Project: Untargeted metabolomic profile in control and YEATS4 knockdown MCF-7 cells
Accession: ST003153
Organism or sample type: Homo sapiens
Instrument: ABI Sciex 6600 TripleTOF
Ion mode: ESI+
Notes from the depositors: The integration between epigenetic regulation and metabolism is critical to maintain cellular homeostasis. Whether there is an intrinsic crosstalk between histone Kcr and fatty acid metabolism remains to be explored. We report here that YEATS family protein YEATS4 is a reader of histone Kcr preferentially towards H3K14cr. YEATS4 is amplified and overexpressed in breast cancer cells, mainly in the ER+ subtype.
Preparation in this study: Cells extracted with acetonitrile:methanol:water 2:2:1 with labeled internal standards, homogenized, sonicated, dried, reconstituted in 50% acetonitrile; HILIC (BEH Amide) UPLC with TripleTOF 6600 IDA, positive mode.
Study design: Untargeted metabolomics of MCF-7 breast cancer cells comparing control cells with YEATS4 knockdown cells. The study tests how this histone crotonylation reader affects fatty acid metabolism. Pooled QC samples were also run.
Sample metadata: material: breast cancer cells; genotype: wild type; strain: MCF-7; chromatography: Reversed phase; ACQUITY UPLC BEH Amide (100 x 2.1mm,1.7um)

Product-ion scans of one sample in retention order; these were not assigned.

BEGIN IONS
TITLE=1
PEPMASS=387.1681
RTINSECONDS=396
184.0792 100
86.1001 10
346.0491 7
125.0016 5
136.0588 5
60.0827 4
134.0369 4
141.1045 4
217.0028 4
70.0678 2
88.9505 2
98.0624 2
99.0460 2
104.1093 2
END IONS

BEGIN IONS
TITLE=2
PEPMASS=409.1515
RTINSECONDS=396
226.0786 100
368.0289 58
146.9841 51
184.0773 51
83.9207 20
86.0988 20
170.0325 20
228.0693 20
332.0655 20
350.0238 20
44.0244 10
111.9565 10
136.0227 10
180.1043 10
END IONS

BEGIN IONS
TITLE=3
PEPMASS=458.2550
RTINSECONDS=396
458.2578 100
197.1096 13
361.1993 12
343.1845 10
116.0726 10
70.0666 5
315.1910 3
440.2520 3
115.0890 3
129.1059 3
172.1114 3
255.1484 2
308.1351 2
399.2065 2
END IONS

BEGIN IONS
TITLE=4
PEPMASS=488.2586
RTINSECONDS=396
488.2616 100
458.2578 51
240.1400 45
169.1010 20
470.2335 16
70.0678 12
320.1481 12
343.1845 12
373.2371 12
116.0786 8
141.1078 8
148.0680 8
158.0979 8
172.1169 8
END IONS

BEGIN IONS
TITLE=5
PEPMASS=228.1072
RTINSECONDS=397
111.0794 100
110.0745 55
157.0853 38
81.0502 22
122.0775 22
96.0673 17
98.0778 17
123.0765 17
136.0965 17
156.0829 17
84.0469 11
95.0657 11
164.0892 11
165.0917 11
END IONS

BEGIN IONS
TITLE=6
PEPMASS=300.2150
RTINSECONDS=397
241.1582 100
70.0666 84
112.0904 59
203.1174 45
89.0605 30
97.0658 30
98.1098 30
111.0750 30
58.0651 15
96.0879 15
110.0775 15
115.0634 15
123.0796 15
126.0566 15
END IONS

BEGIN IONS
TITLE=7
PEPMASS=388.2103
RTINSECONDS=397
388.2060 100
129.0612 66
175.1261 38
111.0483 37
184.0811 30
213.0974 30
255.1237 30
100.0444 24
112.0889 24
101.0619 18
158.0961 18
272.1443 18
371.1738 18
60.0566 12
END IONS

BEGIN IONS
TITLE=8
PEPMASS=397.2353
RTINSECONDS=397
100.0781 100
110.0745 45
266.1704 27
397.2378 27
72.0473 18
129.1075 18
136.0670 18
213.1015 18
259.2165 18
269.1318 18
84.0804 9
98.0624 9
99.0446 9
130.0546 9
END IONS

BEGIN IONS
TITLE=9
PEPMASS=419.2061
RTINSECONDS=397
175.1280 100
273.1305 64
158.0961 54
116.0741 25
227.0708 25
57.0702 18
70.0678 18
88.0462 18
133.1014 18
149.0289 18
255.1125 18
377.1735 18
401.2026 18
71.0855 12
END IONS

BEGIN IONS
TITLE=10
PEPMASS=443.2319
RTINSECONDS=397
217.1271 100
199.1174 75
227.1089 75
167.0803 50
328.1613 50
419.2221 50
443.2383 50
70.0678 25
129.0101 25
130.0562 25
136.1752 25
142.8595 25
144.1508 25
147.0522 25
END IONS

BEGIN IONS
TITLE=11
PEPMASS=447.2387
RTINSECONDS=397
447.2416 100
175.1280 21
332.1782 15
287.1511 8
102.0589 6
255.1080 6
429.2402 5
269.1410 5
116.0726 4
112.0919 4
158.1015 4
70.0690 3
226.1251 3
227.1110 3
END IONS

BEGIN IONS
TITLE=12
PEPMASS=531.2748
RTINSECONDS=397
531.2788 100
447.2357 97
269.1364 24
270.1102 24
287.1415 24
332.1731 24
366.0526 24
367.0590 24
372.7920 24
401.0338 24
70.0690 12
74.0617 12
92.0184 12
104.9988 12
END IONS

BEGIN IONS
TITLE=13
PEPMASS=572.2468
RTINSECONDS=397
163.0647 100
572.2492 78
295.1071 77
531.2691 25
42.9540 13
70.0702 13
72.0808 13
114.9684 13
180.0289 13
213.9928 13
237.0229 13
249.1189 13
304.0854 13
331.8914 13
END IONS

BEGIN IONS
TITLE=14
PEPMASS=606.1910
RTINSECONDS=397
606.1923 100
171.0805 23
436.1070 8
531.1589 8
258.0638 5
399.0998 5
427.1057 5
490.1360 5
115.0649 3
132.1045 3
137.0902 3
140.0215 3
163.0683 3
208.0886 3
END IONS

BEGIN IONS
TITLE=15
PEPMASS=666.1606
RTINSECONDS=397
649.1341 100
514.0707 48
606.1958 38
232.0876 14
348.0782 14
361.0685 14
427.0883 14
428.0676 14
529.4728 14
666.1628 14
104.0620 7
124.0403 7
129.1027 7
194.0417 7
END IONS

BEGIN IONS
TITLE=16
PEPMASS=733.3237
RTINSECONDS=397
635.3439 100
733.3277 62
440.9511 10
649.1520 10
71.0263 5
124.0450 5
130.0097 5
161.2036 5
258.8342 5
302.0498 5
336.1422 5
338.3462 5
341.0894 5
365.9908 5
END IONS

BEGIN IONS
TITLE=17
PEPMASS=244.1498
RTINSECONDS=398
84.0829 100
185.0968 50
60.0827 25
70.0654 25
86.1027 25
101.0166 25
107.0885 25
110.0553 25
116.0740 25
124.8743 25
140.0647 25
144.9871 25
152.0654 25
155.0958 25
END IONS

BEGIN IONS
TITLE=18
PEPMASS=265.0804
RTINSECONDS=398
122.0728 100
144.0562 18
81.0451 12
223.9872 11
196.9694 10
70.0678 6
42.0360 4
84.0868 4
95.0218 4
171.8441 4
250.9454 4
251.9883 4
54.0235 2
72.0831 2
END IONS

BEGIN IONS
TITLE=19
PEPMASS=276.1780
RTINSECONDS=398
70.0666 100
175.1241 29
112.0888 13
60.0565 10
44.0514 7
74.0617 7
259.1439 7
276.1744 7
84.0443 6
115.0919 6
116.0725 6
130.1010 6
71.0499 4
156.0740 4
END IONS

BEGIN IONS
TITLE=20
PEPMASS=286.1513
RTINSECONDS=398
70.0666 100
189.0932 72
86.0622 33
114.0555 11
115.0889 11
46.0654 7
102.0589 7
175.1167 7
68.0474 4
71.0748 4
72.0449 4
74.0617 4
85.0328 4
95.0890 4
END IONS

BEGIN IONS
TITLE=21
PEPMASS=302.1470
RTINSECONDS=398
70.0666 100
127.0890 10
141.1094 6
189.0912 6
102.0574 4
143.0862 4
155.0853 4
187.0829 4
242.1651 4
245.1222 4
44.0477 2
70.9374 2
86.0661 2
110.0435 2
END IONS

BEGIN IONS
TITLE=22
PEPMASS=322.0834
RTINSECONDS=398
84.0481 100
130.0545 100
70.0666 80
155.0836 60
181.0693 60
259.0443 60
56.0513 40
102.0574 40
305.2013 40
52.0047 20
76.0401 20
81.9204 20
110.0744 20
112.0308 20
END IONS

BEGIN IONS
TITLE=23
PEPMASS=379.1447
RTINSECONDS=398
104.0232 100
76.0229 37
147.0624 37
233.0690 37
71.9984 19
84.0494 19
87.0782 19
112.0740 19
130.0497 19
140.0680 19
142.0325 19
162.0110 19
176.0720 19
220.9206 19
END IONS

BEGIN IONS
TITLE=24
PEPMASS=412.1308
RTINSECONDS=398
104.1078 100
184.0810 100
216.0907 100
130.0529 75
142.0325 75
114.0600 50
161.0983 50
179.0533 50
181.0314 50
198.0735 50
234.1065 50
240.1137 50
245.0694 50
258.1223 50
END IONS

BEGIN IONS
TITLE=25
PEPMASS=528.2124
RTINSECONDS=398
528.2184 100
213.0891 38
298.1106 28
70.0654 19
171.0804 19
250.1023 19
136.0718 9
141.0760 9
155.0871 9
179.0515 9
181.0409 9
206.0520 9
231.1100 9
246.1310 9
END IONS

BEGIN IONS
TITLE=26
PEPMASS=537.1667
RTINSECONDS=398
258.0613 100
519.1492 96
537.1610 88
99.0586 57
261.0682 57
421.1000 57
281.0607 46
282.0677 46
334.0555 46
177.0356 34
243.0539 34
245.0694 34
416.0511 34
417.2703 34
END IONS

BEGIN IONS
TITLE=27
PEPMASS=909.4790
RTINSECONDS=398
909.4874 100
155.8300 13
519.1556 13
656.4983 13
69.0936 6
158.0130 6
281.0678 6
282.0747 6
311.1420 6
329.0732 6
329.2975 6
342.8095 6
345.0927 6
421.1087 6
END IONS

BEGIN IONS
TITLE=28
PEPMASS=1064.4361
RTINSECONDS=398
1064.4260 100
611.2578 83
909.4747 56
761.2366 42
1046.4464 42
507.2899 28
665.2377 28
755.3156 28
773.3394 28
1028.4037 28
57.0468 14
207.9648 14
235.9659 14
258.1291 14
END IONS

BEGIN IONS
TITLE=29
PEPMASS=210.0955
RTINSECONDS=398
110.0713 100
59.0500 75
45.0352 50
57.0361 50
55.9881 25
83.0576 25
97.0628 25
106.0887 25
125.9175 25
138.0922 25
146.0770 25
164.1735 25
179.8702 25
181.8736 25
END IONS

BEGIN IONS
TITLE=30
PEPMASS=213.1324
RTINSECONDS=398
70.0665 100
116.0739 9
110.0743 1
END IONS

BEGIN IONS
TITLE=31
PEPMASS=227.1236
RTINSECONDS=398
110.0728 100
122.0757 12
156.0808 12
83.0640 8
95.0628 8
164.0853 6
93.0457 4
70.0653 3
146.0719 2
181.1144 1
56.0502 1
END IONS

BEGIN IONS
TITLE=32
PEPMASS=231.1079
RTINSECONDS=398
70.0665 100
110.0758 2
END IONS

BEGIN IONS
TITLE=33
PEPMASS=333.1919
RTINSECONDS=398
129.1057 100
84.0828 66
130.0864 39
204.1357 34
147.1184 26
112.0411 21
101.1083 16
333.1926 16
102.0573 15
137.0685 14
187.1115 14
60.0456 12
169.0678 9
186.1324 8
END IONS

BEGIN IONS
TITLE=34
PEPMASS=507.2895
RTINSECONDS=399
204.0935 100
187.1173 78
186.0902 47
84.0828 31
112.0455 31
126.0595 31
129.1073 31
150.8752 31
159.1153 31
333.1900 31
497.8251 31
56.0502 16
60.0521 16
71.0333 16
END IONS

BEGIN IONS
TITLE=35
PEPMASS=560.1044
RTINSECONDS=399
136.0634 100
348.0801 76
428.0551 27
97.0282 7
542.0735 6
70.0042 3
187.1192 3
232.0892 3
444.0988 3
516.2866 3
524.0915 3
116.0269 1
169.0349 1
179.0305 1
END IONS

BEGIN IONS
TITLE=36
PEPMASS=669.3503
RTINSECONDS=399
366.1541 100
204.0915 72
136.0650 40
304.1951 40
669.3500 40
126.0627 30
187.1173 30
348.0880 30
507.2702 30
186.0729 20
288.0872 20
428.0522 20
560.3157 20
120.0655 10
END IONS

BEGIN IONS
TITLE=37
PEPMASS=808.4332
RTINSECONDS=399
155.0851 100
41.0198 50
84.0995 50
97.0143 50
106.0641 50
154.8524 50
171.8715 50
186.0768 50
204.0795 50
209.1519 50
277.1348 50
283.1754 50
366.1621 50
427.2762 50
END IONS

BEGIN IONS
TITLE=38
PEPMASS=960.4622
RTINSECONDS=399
507.2860 100
960.4553 50
657.2538 37
304.1975 29
669.3463 26
204.0956 23
808.4445 19
366.1541 13
292.1133 12
187.1115 5
274.1063 4
390.1959 4
454.1685 4
651.3367 4
END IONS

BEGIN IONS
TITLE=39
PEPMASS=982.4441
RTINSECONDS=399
982.4307 100
507.2828 25
960.4510 17
669.3391 13
691.3176 11
304.1951 8
657.2862 8
366.1541 5
45.0117 3
113.9638 3
146.0312 3
174.0877 3
204.0956 3
306.2133 3
END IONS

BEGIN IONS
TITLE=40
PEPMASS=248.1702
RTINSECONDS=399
84.0841 100
129.1057 61
130.0928 55
74.0640 44
170.0853 22
56.0480 11
70.0347 11
75.0956 11
107.1146 11
121.9857 11
124.0933 11
125.0281 11
126.1337 11
136.0454 11
END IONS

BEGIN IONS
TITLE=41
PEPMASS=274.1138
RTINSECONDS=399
125.0737 100
169.0696 88
199.0793 85
84.0467 80
171.0820 73
99.0570 62
153.0703 51
175.1276 30
181.0671 30
123.0591 23
70.0688 15
97.0794 15
102.0644 15
130.0527 15
END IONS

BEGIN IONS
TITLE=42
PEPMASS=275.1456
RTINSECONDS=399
70.0665 100
175.1276 90
112.0872 38
116.0739 38
275.1474 24
198.0812 24
100.0428 18
152.0790 18
60.0554 15
97.0766 15
101.0235 15
158.0958 15
197.1013 15
216.0986 15
END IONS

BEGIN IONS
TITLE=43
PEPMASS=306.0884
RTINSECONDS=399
177.0391 100
130.0543 97
74.0603 65
85.0391 50
131.0499 49
76.0412 37
84.0467 35
112.0411 32
185.0430 24
92.0209 22
129.0674 18
113.0370 14
160.0065 14
181.0671 14
END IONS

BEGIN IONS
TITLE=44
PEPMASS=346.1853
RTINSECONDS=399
98.9857 100
177.0428 61
311.0647 49
70.0653 37
130.0559 37
84.0467 25
92.0196 25
131.0483 25
143.0155 25
158.0976 25
173.0120 25
175.0086 25
200.0243 25
208.1044 25
END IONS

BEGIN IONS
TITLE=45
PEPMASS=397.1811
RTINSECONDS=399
100.0779 100
72.0472 10
136.0634 10
250.1064 10
58.0681 7
98.9857 7
110.0787 5
284.1884 5
298.1030 5
300.1593 5
70.0641 2
86.8920 2
89.0909 2
115.0903 2
END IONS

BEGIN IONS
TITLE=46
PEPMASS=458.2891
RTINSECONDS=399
244.1788 100
441.2602 100
70.0665 80
343.1838 80
100.0751 60
120.0824 60
129.1057 60
440.2776 60
112.0917 40
116.0799 40
197.1033 40
226.1289 40
346.0458 40
361.2093 40
END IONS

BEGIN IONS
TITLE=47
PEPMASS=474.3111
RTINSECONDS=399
474.3129 100
129.1041 17
189.1644 10
323.1822 7
230.1599 5
286.1416 5
458.2779 5
84.0828 3
130.0944 3
143.1180 3
227.1148 3
231.1033 3
245.1197 3
359.2009 3
END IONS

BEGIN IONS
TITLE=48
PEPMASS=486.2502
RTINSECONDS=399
486.2442 100
474.3068 31
389.1916 17
255.1187 13
371.1731 13
70.0665 10
212.1114 10
258.1287 10
272.1855 10
343.1760 10
86.0986 7
116.0708 7
129.1121 7
209.1336 7
END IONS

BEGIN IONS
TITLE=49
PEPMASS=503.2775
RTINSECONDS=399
486.2504 100
129.1025 75
184.0769 75
242.1058 50
370.0313 50
46.9085 25
50.9499 25
70.0700 25
104.1120 25
116.0814 25
131.9782 25
150.0977 25
158.1029 25
175.1295 25
END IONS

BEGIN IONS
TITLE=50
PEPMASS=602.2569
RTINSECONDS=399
327.1355 100
408.2587 32
280.0975 24
503.2740 24
171.1573 16
258.1084 16
399.2338 16
407.2513 16
584.2382 16
86.0765 8
178.1216 8
181.0501 8
181.8319 8
182.8206 8
END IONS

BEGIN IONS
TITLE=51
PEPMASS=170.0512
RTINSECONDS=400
124.0921 100
83.0629 48
96.0701 39
109.0816 18
97.0783 18
95.0617 13
68.0521 10
81.0477 9
56.0503 7
125.0772 4
66.0361 2
67.0449 2
82.0541 2
93.0446 2
END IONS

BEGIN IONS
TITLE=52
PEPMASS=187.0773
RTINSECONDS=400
124.0921 100
96.0729 80
83.0642 60
68.0498 40
84.0482 40
88.0225 40
95.0617 40
97.0741 40
98.9902 40
40.9605 20
43.0213 20
46.0645 20
56.0545 20
60.0577 20
END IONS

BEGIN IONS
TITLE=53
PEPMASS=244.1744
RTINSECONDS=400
84.0817 100
116.0772 8
70.0655 7
185.0970 4
56.0514 3
101.1100 3
101.9724 3
137.0738 3
142.0159 3
147.1222 3
155.0855 3
209.1362 3
44.9034 1
45.9882 1
END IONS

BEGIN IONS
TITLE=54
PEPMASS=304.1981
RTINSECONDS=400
84.0843 100
129.0150 100
213.0422 100
240.0553 100
286.0640 100
91.0544 67
125.0033 67
130.0595 67
156.0689 67
157.0132 67
158.0927 67
165.0178 67
175.0165 67
184.0831 67
END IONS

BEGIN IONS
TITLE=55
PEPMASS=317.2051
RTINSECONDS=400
147.0882 100
70.0667 60
175.1281 60
114.0676 40
158.0927 40
203.1576 40
211.1225 40
224.8738 40
230.1584 40
246.1666 40
46.0645 20
63.9144 20
84.0830 20
91.1269 20
END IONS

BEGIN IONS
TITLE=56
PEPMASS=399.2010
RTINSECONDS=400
250.1071 100
136.0671 66
70.0714 29
97.0285 29
100.0782 23
285.9095 23
74.0267 17
102.0576 17
110.0746 17
116.0757 17
284.1348 17
298.1086 17
61.0123 12
71.0868 12
END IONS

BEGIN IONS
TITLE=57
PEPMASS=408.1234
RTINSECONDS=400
261.0663 100
70.0679 75
176.0387 75
71.0832 50
76.0218 50
158.0309 50
167.0877 50
208.1050 50
217.0672 50
243.0520 50
250.1049 50
253.1345 50
333.0858 50
347.1535 50
END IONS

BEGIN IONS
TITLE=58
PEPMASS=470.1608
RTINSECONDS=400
213.1304 100
295.1050 18
129.1076 16
337.1997 13
386.1129 10
70.0655 6
84.0817 6
208.0665 6
238.0887 6
243.0499 6
256.0878 6
323.0972 6
355.2097 6
162.0274 3
END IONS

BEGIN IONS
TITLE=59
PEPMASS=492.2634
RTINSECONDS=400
492.2606 100
171.1027 34
177.0415 34
213.1304 34
363.0931 34
474.1520 34
70.0679 17
77.9714 17
87.0390 17
97.9610 17
116.0712 17
142.1483 17
149.0308 17
150.0206 17
END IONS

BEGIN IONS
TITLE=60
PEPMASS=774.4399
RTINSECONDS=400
774.4313 100
530.2658 62
52.9413 31
377.3922 31
492.2824 31
125.9684 16
133.9947 16
147.9895 16
221.0880 16
254.0856 16
272.0796 16
277.9597 16
303.0132 16
326.1357 16
END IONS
